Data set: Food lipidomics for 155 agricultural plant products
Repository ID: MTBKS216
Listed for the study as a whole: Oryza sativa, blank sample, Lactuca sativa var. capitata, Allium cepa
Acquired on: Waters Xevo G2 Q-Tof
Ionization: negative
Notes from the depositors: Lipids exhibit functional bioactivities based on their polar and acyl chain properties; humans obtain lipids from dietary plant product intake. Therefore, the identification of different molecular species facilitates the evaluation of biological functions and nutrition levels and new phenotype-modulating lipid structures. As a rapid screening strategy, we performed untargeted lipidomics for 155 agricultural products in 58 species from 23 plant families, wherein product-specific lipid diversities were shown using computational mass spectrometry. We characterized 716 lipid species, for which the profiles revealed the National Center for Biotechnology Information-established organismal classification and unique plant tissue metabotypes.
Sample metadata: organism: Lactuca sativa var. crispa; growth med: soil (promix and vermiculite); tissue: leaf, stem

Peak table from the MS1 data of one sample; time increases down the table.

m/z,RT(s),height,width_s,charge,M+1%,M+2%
106.039,418,2.4e2,4,-,-,-
124.048,418,2.2e2,2,-,-,-
123.055,419,3.8e2,2,-,-,-
320.716,419,2.8e2,3,-,-,-
673.485,419,2.1e2,2,-,-,-
485.282,419,3.0e2,3,-,-,-
159.974,419,2.0e2,3,-,-,-
698.602,419,2.3e2,3,-,-,-
868.617,419,2.3e2,1,-,-,-
842.597,420,4.0e2,2,-,-,-
734.463,420,2.1e2,2,-,-,-
913.714,420,1.9e2,2,-,-,-
669.460,420,5.8e2,1,-,-,-
914.712,420,3.0e2,2,-,-,-
673.496,420,2.4e2,1,-,-,-
1447.946,421,5.2e2,2,-,-,-
144.879,421,2.5e2,1,-,-,-
691.434,421,2.6e2,2,-,-,-
134.035,421,2.0e2,4,-,-,-
671.579,421,7.3e2,4,-,-,-
870.610,421,4.0e2,3,-,-,-
123.060,421,2.9e2,1,-,-,-
101.933,421,2.7e2,3,-,-,-
600.550,421,2.4e2,2,-,-,-
928.730,422,2.8e2,1,-,-,-
180.841,422,6.4e2,8,-,-,-
747.603,422,2.1e2,2,-,-,-
748.595,422,2.0e2,2,-,-,-
195.809,422,3.9e2,4,-,-,-
937.516,422,3.8e2,2,-,-,-
696.469,423,7.2e2,7,-,-,-
683.610,423,6.5e2,5,-,-,-
197.805,423,3.9e2,2,-,-,-
599.535,423,3.6e2,2,-,-,-
322.716,423,2.4e2,4,-,-,-
691.425,423,5.3e2,2,-,-,-
793.607,423,4.6e2,3,-,-,-
1038.799,423,2.2e2,2,-,-,-
694.456,424,4.4e2,3,-,-,-
197.813,424,2.9e2,2,-,-,-
698.584,424,2.2e2,4,-,-,-
1448.952,424,6.3e2,3,-,-,-
673.572,424,4.5e2,5,-,-,-
127.052,424,1.8e2,3,-,-,-
199.804,424,1.8e2,2,-,-,-
1444.920,424,3.8e2,4,-,-,-
939.533,424,2.0e2,5,-,-,-
123.056,424,1.6e2,2,-,-,-
870.621,424,5.4e2,3,-,-,-
672.574,424,5.2e2,2,-,-,-
1037.788,424,3.6e2,3,-,-,-
814.404,424,3.2e2,1,-,-,-
320.717,424,2.4e2,4,-,-,-
144.884,424,2.3e2,4,-,-,-
937.531,425,2.9e2,3,-,-,-
1443.919,425,4.4e2,5,-,-,-
672.474,425,6.0e2,4,-,-,-
952.518,425,4.8e2,2,-,-,-
101.937,425,1.6e2,3,-,-,-
951.514,425,3.7e2,3,-,-,-
795.636,426,6.5e2,1,-,-,-
130.040,426,2.1e2,2,-,-,-
941.740,426,2.0e2,2,-,-,-
110.040,426,1.9e2,2,-,-,-
906.678,426,1.6e2,2,-,-,-
645.556,426,6.4e2,3,-,-,-
829.636,426,2.3e2,3,-,-,-
871.630,426,3.5e2,2,-,-,-
698.474,426,2.9e2,1,-,-,-
142.884,426,2.3e2,3,-,-,-
729.424,426,2.0e2,2,-,-,-
680.555,426,1.9e2,3,-,-,-
124.054,426,3.5e2,2,-,-,-
680.548,427,4.1e2,2,-,-,-
791.438,427,3.6e2,4,-,-,-
139.010,427,1.9e2,3,-,-,-
915.717,427,3.9e2,2,-,-,-
673.466,427,3.8e2,3,-,-,-
107.023,427,1.9e2,2,-,-,-
682.601,427,4.4e2,3,-,-,-
144.885,427,4.3e2,2,-,-,-
842.583,427,3.8e2,2,1,85,-
199.806,427,3.3e2,3,-,-,-
1447.955,428,6.2e2,5,-,-,-
646.560,428,3.6e2,1,-,-,-
697.469,428,3.7e2,3,-,-,-
1449.954,428,3.3e2,6,-,-,-
769.440,428,2.6e2,1,-,-,-
793.429,428,2.3e2,2,-,-,-
794.609,429,4.3e2,2,-,-,-
670.457,429,2.0e2,3,-,-,-
814.571,429,2.0e2,1,-,-,-
645.554,429,5.1e2,2,-,-,-
144.882,429,3.8e2,1,-,-,-
673.472,429,2.8e2,2,-,-,-
927.723,429,1.9e2,3,-,-,-
681.594,429,4.0e2,2,-,-,-
656.578,430,4.1e2,3,-,-,-
121.042,430,1.8e2,2,-,-,-
124.055,430,1.7e2,3,-,-,-
769.431,430,4.6e2,2,-,-,-
124.050,430,2.5e2,2,-,-,-
1443.933,430,4.5e2,4,-,-,-
197.804,430,4.1e2,2,-,-,-
320.718,430,3.0e2,2,-,-,-
134.037,430,2.2e2,4,-,-,-
1443.905,430,2.7e2,2,-,-,-
795.622,430,2.6e2,2,-,-,-
697.483,431,5.1e2,6,1,64,-
1061.816,431,3.8e2,2,-,-,-
761.473,431,3.8e2,2,-,-,-
1441.898,431,3.0e2,3,-,-,-
815.418,431,1.9e2,1,-,-,-
195.812,431,2.6e2,6,-,-,-
1448.959,432,5.6e2,5,-,-,-
697.474,432,4.8e2,4,-,-,-
843.585,432,2.2e2,3,-,-,-
159.979,432,1.8e2,1,-,-,-
694.448,432,4.6e2,3,-,-,-
673.462,432,3.9e2,3,-,-,-
818.586,432,2.3e2,2,-,-,-
763.449,432,1.6e2,1,-,-,-
692.445,432,1.7e2,2,-,-,-
729.426,433,2.5e2,1,-,-,-
780.485,433,2.5e2,2,-,-,-
739.447,433,1.8e2,3,-,-,-
144.879,433,3.0e2,4,-,-,-
197.807,433,2.9e2,2,-,-,-
1447.933,434,6.6e2,3,-,-,-
699.485,434,3.0e2,1,-,-,-
134.039,434,1.8e2,3,-,-,-
101.934,434,3.2e2,4,-,-,-
106.041,434,2.8e2,4,-,-,-
793.426,434,2.3e2,2,-,-,-
136.052,434,1.6e2,5,-,-,-
937.535,435,2.8e2,5,-,-,-
1444.897,435,2.5e2,3,-,-,-
144.883,435,3.4e2,3,-,-,-
324.715,435,1.7e2,2,-,-,-
124.055,435,2.6e2,1,-,-,-
322.717,436,2.5e2,2,-,-,-
1443.906,436,5.5e2,3,-,-,-
870.619,436,3.6e2,3,-,-,-
1449.960,436,3.9e2,9,-,-,-
696.465,436,6.2e2,7,-,-,-
673.479,436,3.4e2,11,-,-,-
734.462,436,1.6e2,2,-,-,-
670.459,437,3.6e2,2,-,-,-
139.010,437,2.7e2,2,-,-,-
691.425,437,4.5e2,2,-,-,-
187.940,437,3.0e2,2,-,-,-
764.445,437,2.2e2,2,-,-,-
101.936,437,1.8e2,2,-,-,-
1447.948,437,5.2e2,6,-,-,-
157.932,437,1.8e2,3,-,-,-
195.808,437,1.7e2,2,-,-,-
937.523,438,1.9e2,3,-,-,-
842.580,438,4.0e2,2,-,-,-
142.879,438,3.7e2,2,-,-,-
1448.943,438,5.7e2,5,-,-,-
941.739,439,2.7e2,2,-,-,-
843.575,439,2.1e2,2,-,-,-
106.046,439,1.7e2,2,-,-,-
1422.970,439,1.6e2,3,-,-,-
694.453,439,4.9e2,5,-,-,-
508.515,439,2.5e2,1,-,-,-
485.282,439,2.1e2,4,-,-,-
507.522,440,6.7e2,1,-,-,-
699.492,440,1.8e2,2,-,-,-
847.702,440,1.9e2,2,-,-,-
669.603,440,1.9e2,3,-,-,-
633.612,440,1.8e2,2,-,-,-
892.711,440,1.8e2,4,-,-,-
691.430,440,5.5e2,6,-,-,-
845.700,441,7.0e2,2,-,-,-
508.520,441,5.7e2,2,-,-,-
734.451,441,3.2e2,2,-,-,-
1087.839,441,1.9e2,2,-,-,-
199.807,441,2.5e2,2,-,-,-
1443.907,441,2.5e2,2,-,-,-
846.691,441,4.2e2,1,-,-,-
938.524,441,1.7e2,3,-,-,-
881.672,441,3.0e2,3,-,-,-
142.886,441,2.8e2,4,-,-,-
148.050,442,2.1e2,4,-,-,-
148.057,442,3.5e2,2,-,-,-
322.719,442,2.4e2,2,-,-,-
1448.958,442,3.2e2,2,-,-,-
791.420,443,2.2e2,2,-,-,-
158.975,443,7.0e2,2,-,-,-
699.494,443,3.6e2,2,-,-,-
843.600,443,2.0e2,2,-,-,-
1445.946,443,3.7e2,2,-,-,-
562.532,443,3.6e2,4,-,-,-
870.611,443,3.6e2,2,-,-,-
937.534,443,3.0e2,4,-,-,-
1447.932,443,4.2e2,2,-,-,-
127.052,443,1.8e2,2,-,-,-
957.724,443,1.6e2,3,-,-,-
942.737,444,6.1e2,1,-,-,-
929.757,444,4.2e2,1,-,-,-
322.712,444,2.3e2,3,-,-,-
941.745,444,6.6e2,3,-,-,-
1443.935,444,3.4e2,1,-,-,-
106.044,444,2.9e2,2,-,-,-
187.940,444,2.6e2,3,-,-,-
931.722,444,2.1e2,2,-,-,-
958.733,444,1.9e2,3,-,-,-
791.408,445,2.3e2,3,1,78,-
698.490,445,2.2e2,2,-,-,-
959.736,445,2.0e2,1,-,-,-
800.523,445,1.9e2,3,-,-,-
670.438,445,1.9e2,3,-,-,-
793.437,445,1.8e2,3,-,-,-
967.760,445,4.0e2,3,-,-,-
1421.935,445,2.3e2,2,-,-,-
845.706,445,2.2e2,4,-,-,-
101.933,445,1.8e2,2,-,-,-
692.444,445,2.6e2,1,-,-,-
868.592,445,1.9e2,2,-,-,-
942.745,446,4.6e2,2,-,-,-
758.454,446,1.6e2,1,-,-,-
942.757,446,4.3e2,2,-,-,-
106.040,446,2.1e2,3,-,-,-
1443.916,446,2.1e2,4,-,-,-
508.525,446,1.8e2,1,-,-,-
696.461,446,6.2e2,2,-,-,-
124.047,446,4.0e2,2,-,-,-
142.887,447,2.6e2,4,-,-,-
791.430,447,2.1e2,2,-,-,-
199.807,447,1.8e2,4,-,-,-
320.718,447,1.8e2,2,-,-,-
842.601,447,2.7e2,3,-,-,-
957.758,447,2.5e2,2,-,-,-
201.959,447,2.2e2,3,-,-,-
937.524,447,6.7e2,3,-,-,-
1448.949,447,3.3e2,3,-,-,-
195.813,447,2.7e2,2,-,-,-
123.056,447,1.7e2,4,-,-,-
694.447,448,6.4e2,2,-,-,-
136.052,448,2.6e2,2,-,-,-
973.755,448,1.9e2,2,-,-,-
793.431,448,2.3e2,2,-,-,-
148.053,448,2.1e2,2,-,-,-
870.624,448,4.8e2,4,1,45,-
694.460,448,6.2e2,4,-,-,-
946.735,448,2.8e2,2,-,-,-
932.716,449,3.2e2,1,-,-,-
699.598,449,4.8e2,3,-,-,-
628.574,449,4.5e2,2,-,-,-
142.882,449,4.5e2,4,-,-,-
756.443,449,3.3e2,1,-,-,-
937.533,449,2.7e2,2,-,-,-
124.053,449,2.0e2,3,-,-,-
1447.944,449,4.0e2,1,1,113,-
938.541,449,3.0e2,3,-,-,-
972.748,449,1.8e2,3,-,-,-
697.477,449,5.5e2,10,1,40,-
969.765,449,5.2e2,1,-,-,-
144.882,449,3.5e2,5,-,-,-
1446.966,450,2.9e2,1,-,-,-
101.933,450,2.0e2,2,-,-,-
971.781,450,2.8e2,2,-,-,-
769.437,450,2.1e2,2,-,-,-
791.414,450,1.6e2,2,-,-,-
1447.962,450,3.9e2,2,-,-,-
947.739,450,2.6e2,4,-,-,-
324.711,451,2.2e2,1,-,-,-
138.021,451,1.8e2,2,-,-,-
672.473,451,4.9e2,1,-,-,-
670.454,451,4.8e2,3,-,-,-
322.714,451,2.8e2,2,-,-,-
485.291,451,2.5e2,2,-,-,-
842.587,451,3.3e2,2,1,62,-
697.486,452,5.1e2,2,-,-,-
961.765,452,2.9e2,2,-,-,-
195.814,452,2.5e2,2,-,-,-
938.543,452,1.9e2,2,-,-,-
197.805,452,3.6e2,2,-,-,-
157.933,452,2.8e2,1,-,-,-
106.039,452,2.4e2,2,-,-,-
791.409,452,2.1e2,5,-,-,-
672.463,452,7.1e2,1,-,-,-
933.736,452,6.8e2,4,1,43,-
187.946,452,2.9e2,1,-,-,-
197.810,452,3.4e2,2,-,-,-
934.718,452,3.2e2,2,-,-,-
756.446,452,3.2e2,1,-,-,-
101.933,452,2.5e2,1,-,-,-
226.898,452,2.1e2,2,-,-,-
136.054,452,1.7e2,4,-,-,-
937.534,453,4.3e2,1,-,-,-
124.050,453,2.7e2,2,-,-,-
1444.959,453,2.2e2,3,-,-,-
674.580,453,3.1e2,2,-,-,-
547.540,453,2.5e2,2,-,-,-
137.007,453,2.0e2,1,-,-,-
697.474,453,4.2e2,2,-,-,-
130.044,453,2.0e2,1,-,-,-
673.594,453,4.7e2,4,-,-,-
734.452,453,2.2e2,3,-,-,-
857.675,454,2.5e2,1,-,-,-
602.559,454,2.4e2,3,-,-,-
142.885,454,2.2e2,2,-,-,-
843.592,454,1.6e2,3,-,-,-
144.877,454,2.1e2,2,-,-,-
669.451,454,7.4e2,3,-,-,-
1090.861,454,3.4e2,3,-,-,-
123.057,454,1.9e2,3,-,-,-
951.518,455,2.4e2,4,-,-,-
699.495,455,2.1e2,3,-,-,-
1116.880,455,1.7e2,4,-,-,-
691.434,455,3.5e2,6,-,-,-
130.040,455,2.4e2,2,-,-,-
945.734,455,5.7e2,4,-,-,-
1448.961,455,3.2e2,3,-,-,-
1443.926,455,2.6e2,2,-,-,-
106.039,455,2.4e2,1,-,-,-
195.810,455,2.4e2,3,-,-,-
976.821,455,1.9e2,4,-,-,-
769.430,455,1.6e2,2,-,-,-
710.642,455,3.6e2,2,-,-,-
1445.940,455,2.8e2,5,-,-,-
1449.947,455,2.3e2,2,1,122,-
1089.879,456,4.4e2,2,-,-,-
952.509,456,2.7e2,1,-,-,-
870.632,456,5.2e2,5,-,-,-
756.451,456,3.1e2,2,-,-,-
746.607,456,1.9e2,1,-,-,-
101.933,456,1.7e2,3,-,-,-
723.494,456,2.8e2,3,-,-,-
673.465,456,6.3e2,4,-,-,-
669.463,456,5.6e2,2,-,-,-
199.808,457,1.7e2,3,-,-,-
134.038,457,1.6e2,2,-,-,-
670.451,457,3.8e2,4,-,-,-
675.596,457,3.2e2,2,-,-,-
1089.853,457,2.8e2,1,-,-,-
137.011,457,2.3e2,2,-,-,-
1446.938,457,2.2e2,3,-,-,-
146.881,457,1.6e2,3,-,-,-
756.460,457,3.2e2,3,-,-,-
938.545,457,3.1e2,2,-,-,-
106.043,457,2.9e2,2,-,-,-
970.784,457,1.9e2,2,-,-,-
969.766,457,4.2e2,1,-,-,-
691.430,457,2.7e2,4,-,-,-
197.811,458,3.3e2,3,-,-,-
320.717,458,3.2e2,1,-,-,-
731.432,458,1.6e2,2,-,-,-
943.773,458,1.7e2,1,-,-,-
870.616,459,3.1e2,3,-,-,-
142.883,459,2.3e2,2,-,-,-
134.035,459,2.1e2,2,-,-,-
945.729,459,2.9e2,1,-,-,-
106.038,459,1.7e2,4,-,-,-
136.051,459,3.0e2,2,-,-,-
952.504,459,1.6e2,2,-,-,-
939.540,460,1.8e2,3,-,-,-
937.521,460,4.4e2,4,-,-,-
195.812,460,3.1e2,6,-,-,-
734.475,460,1.9e2,2,-,-,-
197.810,460,4.7e2,5,-,-,-
756.449,460,4.1e2,4,-,-,-
869.605,461,2.3e2,2,-,-,-
956.769,461,2.2e2,3,-,-,-
670.459,461,3.3e2,1,-,-,-
144.883,461,3.3e2,6,-,-,-
684.626,461,2.9e2,3,-,-,-
142.885,461,1.9e2,2,-,-,-
148.054,461,1.6e2,6,-,-,-
801.539,461,1.6e2,3,-,-,-
101.931,462,2.4e2,2,-,-,-
697.475,462,5.2e2,6,-,-,-
969.774,462,3.6e2,3,-,-,-
1447.949,462,3.0e2,2,-,-,-
748.601,462,2.3e2,2,-,-,-
756.448,462,2.6e2,2,-,-,-
137.033,462,2.4e2,2,-,-,-
1445.929,462,2.0e2,3,-,-,-
793.431,462,1.8e2,3,-,-,-
670.447,463,3.0e2,2,-,-,-
199.809,463,2.2e2,3,-,-,-
955.752,463,3.5e2,3,-,-,-
970.760,463,3.0e2,2,-,-,-
195.807,463,2.8e2,2,-,-,-
937.528,463,3.2e2,1,-,-,-
843.598,463,1.6e2,3,-,-,-
672.462,463,5.7e2,4,-,-,-
137.010,464,2.2e2,2,-,-,-
691.441,464,4.4e2,3,-,-,-
957.778,464,4.8e2,3,-,-,-
795.440,464,1.6e2,2,-,-,-
123.056,464,2.1e2,5,-,-,-
819.514,465,2.8e2,2,-,-,-
870.621,465,2.6e2,4,-,-,-
1142.905,465,2.8e2,2,-,-,-
955.764,465,1.7e2,2,-,-,-
150.068,465,1.6e2,2,-,-,-
694.465,465,5.9e2,1,-,-,-
